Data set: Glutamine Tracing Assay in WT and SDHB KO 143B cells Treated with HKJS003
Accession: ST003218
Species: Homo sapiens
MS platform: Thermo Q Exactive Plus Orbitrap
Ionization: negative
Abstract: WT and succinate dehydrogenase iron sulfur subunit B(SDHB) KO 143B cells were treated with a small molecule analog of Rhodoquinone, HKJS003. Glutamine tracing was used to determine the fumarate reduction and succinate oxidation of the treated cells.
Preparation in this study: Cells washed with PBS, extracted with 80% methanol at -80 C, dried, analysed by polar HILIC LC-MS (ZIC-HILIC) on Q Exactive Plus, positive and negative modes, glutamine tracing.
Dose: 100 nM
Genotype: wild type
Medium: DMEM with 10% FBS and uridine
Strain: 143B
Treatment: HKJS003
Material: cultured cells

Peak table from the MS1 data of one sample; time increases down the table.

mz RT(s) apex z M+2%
198.052 464 7.3e4 - -
109.003 464 7.1e4 - -
284.775 464 6.6e4 - -
311.103 464 1.3e5 - -
360.011 464 1.2e5 - -
211.973 465 2.5e5 - -
158.081 465 2.4e5 - -
309.095 465 1.9e5 - -
239.077 465 1.9e5 - -
217.021 465 1.6e5 - -
217.019 465 1.6e5 - -
169.833 465 1.5e5 - -
294.179 465 1.3e5 - -
192.066 465 1.3e5 - -
102.018 465 1.2e5 - -
247.920 465 9.3e4 - -
168.041 465 6.9e4 - -
471.080 465 6.4e4 - -
248.919 465 2.1e5 - -
329.153 465 8.7e4 - -
117.018 466 3.9e5 - -
132.867 466 2.6e5 - -
116.034 466 2.1e5 - -
129.018 466 1.6e5 - -
134.864 466 1.5e5 - -
121.032 466 1.3e5 - -
258.982 466 1.1e5 - -
103.034 466 9.9e4 - -
171.831 466 9.6e4 - -
170.832 466 9.3e4 - -
260.980 466 8.4e4 - -
236.105 466 7.3e4 - -
369.121 467 1.7e5 - -
353.014 467 1.1e5 - -
355.011 467 8.6e4 - -
88.003 468 3.6e5 - -
199.804 468 3.2e5 - -
295.055 468 2.7e5 1 39
331.001 468 1.3e5 - -
105.037 468 7.9e4 - -
145.086 468 7.8e4 - -
295.007 468 1.3e5 - -
246.922 469 3.1e5 - -
293.011 469 2.8e5 - -
142.050 469 2.2e5 - -
329.006 469 1.2e5 - -
103.039 469 1.2e5 - -
141.091 469 8.8e4 - -
99.044 469 7.9e4 - -
167.057 469 6.8e4 - -
233.968 469 6.5e4 - -
90.026 471 3.9e5 - -
178.006 471 3.0e5 - -
317.050 471 1.3e5 - -
89.020 471 8.6e4 - -
215.055 471 6.8e4 - -
164.057 471 6.7e4 - -
330.004 471 1.1e5 - -
347.075 472 5.1e5 1 34
412.088 472 1.9e5 - -
378.137 472 1.9e5 1 -
212.053 472 1.7e5 - -
293.029 472 1.4e5 - -
126.055 472 9.9e4 - -
295.025 472 7.3e4 - -
135.011 472 6.8e4 - -
281.073 472 1.7e5 1 -
400.131 472 1.5e5 - -
275.065 472 1.0e5 - -
413.085 472 8.2e4 - -
414.083 472 6.7e4 - -
329.139 472 6.2e4 - -
305.104 474 3.0e5 - -
200.053 474 2.9e5 - -
139.050 474 2.8e5 - -
133.991 474 2.6e5 - -
117.020 474 2.2e5 - -
119.060 474 2.1e5 - -
159.030 474 1.8e5 - -
193.073 474 1.7e5 - -
126.030 474 1.6e5 - -
203.028 474 1.6e5 - -
292.017 474 1.4e5 - -
116.927 474 1.4e5 - -
132.039 474 1.4e5 - -
172.051 474 1.4e5 - -
182.046 474 1.3e5 - -
165.019 474 1.3e5 - -
217.072 474 1.2e5 - -
190.062 474 1.1e5 - -
123.030 474 1.1e5 - -
103.998 474 1.1e5 - -
155.045 474 1.1e5 - -
158.043 474 1.0e5 - -
148.062 474 1.0e5 - -
109.003 474 1.0e5 - -
201.089 474 9.7e4 - -
153.030 474 9.1e4 - -
84.019 474 8.9e4 - -
156.066 474 8.9e4 - -
187.073 474 8.7e4 - -
340.071 474 8.5e4 - -
149.054 474 8.5e4 - -
117.045 474 8.3e4 - -
197.083 474 8.0e4 - -
147.055 474 7.2e4 - -
220.084 474 7.1e4 - -
298.131 474 6.9e4 - -
122.071 474 6.5e4 - -
505.249 474 6.4e4 1 -
664.119 474 2.5e5 1 -
374.094 474 1.1e5 - -
238.128 474 8.6e4 - -
463.094 474 6.9e4 - -
358.136 474 6.8e4 - -
547.170 475 4.9e5 1 -
72.008 475 3.6e5 - -
136.990 475 2.4e5 - -
110.043 475 1.8e5 - -
546.173 475 1.3e5 - -
295.102 475 1.3e5 - -
170.046 475 1.2e5 - -
256.120 475 1.2e5 - -
94.040 475 1.0e5 - -
127.075 475 9.1e4 - -
174.041 475 8.3e4 - -
445.083 475 7.8e4 - -
144.110 475 7.2e4 - -
293.137 475 7.1e4 - -
430.157 475 4.2e5 1 -
329.040 475 6.5e4 - -
194.049 476 1.5e5 - -
249.109 476 1.4e5 - -
119.047 476 1.4e5 - -
172.142 476 1.0e5 - -
199.133 476 9.2e4 - -
139.014 476 6.7e4 - -
312.047 477 1.1e5 - -
78.958 478 4.4e5 - -
211.083 478 3.3e5 - -
271.103 478 3.2e5 1 -
139.984 478 2.8e5 - -
118.055 478 1.7e5 - -
123.044 478 1.3e5 - -
159.102 478 9.0e4 - -
499.148 478 6.9e4 - -
137.071 478 6.8e4 - -
141.091 479 1.1e5 - -
307.115 479 1.1e5 1 -
100.984 479 9.9e4 - -
442.169 479 8.7e4 - -
91.039 479 8.1e4 - -
97.028 479 7.6e4 - -
349.162 479 6.9e4 - -
85.028 481 4.6e5 - -
119.034 481 4.1e5 - -
169.097 481 1.9e5 - -
117.074 481 1.1e5 - -
182.963 481 1.1e5 - -
99.008 481 1.1e5 - -
397.116 481 9.9e4 - -
310.115 481 4.2e5 1 -
411.165 481 1.3e5 - -
201.078 482 4.5e5 - -
138.066 482 4.1e5 - -
303.105 482 3.8e5 1 -
143.034 482 3.8e5 - -
108.056 482 3.6e5 - -
134.071 482 3.6e5 - -
225.089 482 3.6e5 - -
152.046 482 3.3e5 - -
162.077 482 3.3e5 - -
113.034 482 3.1e5 - -
174.067 482 3.0e5 - -
120.019 482 3.0e5 - -
135.030 482 2.8e5 - -
115.014 482 2.8e5 - -
199.073 482 2.7e5 - -
204.089 482 2.7e5 - -
76.003 482 2.7e5 - -
96.055 482 2.6e5 - -
158.035 482 2.6e5 - -
164.082 482 2.5e5 - -
98.035 482 2.3e5 - -
243.100 482 2.3e5 - -
93.045 482 2.2e5 - -
232.084 482 2.1e5 - -
185.046 482 2.0e5 - -
177.041 482 2.0e5 - -
215.093 482 1.9e5 - -
226.073 482 1.9e5 - -
242.104 482 1.9e5 - -
230.068 482 1.8e5 - -
110.071 482 1.7e5 - -
218.104 482 1.7e5 - -
244.084 482 1.6e5 - -
283.114 482 1.5e5 - -
108.044 482 1.3e5 - -
84.027 482 1.2e5 - -
72.992 482 1.1e5 - -
